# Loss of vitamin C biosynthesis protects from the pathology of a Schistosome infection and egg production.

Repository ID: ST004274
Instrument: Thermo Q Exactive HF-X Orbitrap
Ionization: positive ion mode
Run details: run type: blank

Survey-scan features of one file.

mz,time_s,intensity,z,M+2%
387.191,66,7.9e7,1,4
123.116,66,1.7e7,-,-
267.122,66,1.7e7,1,-
118.065,66,1.5e7,-,-
121.064,66,1.3e7,-,-
195.138,66,1.0e7,1,-
331.129,66,8.8e6,1,-
121.101,66,8.6e6,-,-
107.085,66,7.6e6,-,-
319.185,66,7.0e6,-,-
269.174,66,6.9e6,1,-
209.153,66,6.3e6,-,-
137.096,66,5.9e6,-,-
665.457,66,4.4e6,-,-
119.085,66,4.2e6,-,-
237.111,66,3.4e6,-,-
369.181,66,3.2e6,-,-
151.148,66,3.0e6,-,-
332.279,66,2.8e6,-,-
153.127,66,2.7e6,-,-
253.179,66,2.6e6,-,-
197.117,66,2.6e6,-,-
221.117,66,2.5e6,-,-
286.200,66,2.4e6,-,-
269.247,66,2.4e6,-,-
255.195,66,2.3e6,-,-
681.482,66,2.2e6,-,-
251.164,66,2.0e6,-,-
247.226,66,2.0e6,-,-
211.169,66,1.9e6,-,-
279.231,66,1.9e6,-,-
120.052,66,1.9e6,-,-
175.111,66,1.8e6,-,-
383.148,66,1.7e6,-,-
133.101,66,1.6e6,-,-
430.243,67,4.2e8,1,2
387.180,67,1.7e8,1,2
330.227,67,7.2e7,1,-
105.070,67,7.0e7,1,-
95.085,67,1.3e7,-,-
409.161,67,1.2e7,1,-
540.424,67,1.0e7,1,-
444.221,67,9.5e6,1,-
599.388,67,8.8e6,1,-
471.305,67,8.6e6,-,-
300.198,67,7.7e6,2,-
352.305,67,6.4e6,-,-
585.336,67,5.6e6,1,-
127.111,67,4.9e6,-,-
420.330,67,4.4e6,1,-
291.252,67,4.3e6,-,-
113.059,67,4.3e6,-,-
396.331,67,4.1e6,-,-
335.278,67,4.0e6,-,-
582.471,67,4.0e6,1,-
568.456,67,4.0e6,-,-
440.356,67,4.0e6,-,-
213.148,67,4.0e6,-,-
358.221,67,3.8e6,-,-
713.419,67,3.4e6,-,-
141.090,67,3.3e6,-,-
151.111,67,3.1e6,-,-
153.091,67,3.0e6,-,-
506.191,67,3.0e6,-,-
144.982,67,2.9e6,-,-
401.286,67,2.8e6,-,-
546.398,67,2.7e6,-,-
225.386,67,2.5e6,-,-
490.263,67,2.5e6,-,-
199.132,67,2.4e6,-,-
83.085,67,2.4e6,-,-
103.054,67,2.2e6,-,-
446.236,67,2.2e6,-,-
634.450,67,2.2e6,-,-
346.221,67,2.2e6,-,-
73.065,67,2.2e6,-,-
499.372,67,2.1e6,-,-
409.174,67,2.1e6,-,-
576.408,67,2.0e6,-,-
223.168,67,2.0e6,-,-
379.304,67,2.0e6,-,-
209.190,67,1.9e6,-,-
161.132,67,1.8e6,-,-
485.320,67,1.8e6,-,-
297.241,67,1.8e6,-,-
358.185,67,1.7e6,-,-
445.312,67,1.6e6,-,-
373.176,67,1.6e6,-,-
613.368,67,1.6e6,-,-
177.127,67,1.6e6,-,-
281.211,67,1.5e6,-,-
149.096,67,1.5e6,-,-
254.174,68,6.0e7,1,-
404.205,68,5.9e7,1,3
425.135,68,1.6e7,1,-
330.190,68,1.6e7,1,-
440.408,68,9.2e6,1,-
554.440,68,8.6e6,1,-
81.070,68,7.8e6,-,-
376.258,68,7.7e6,1,-
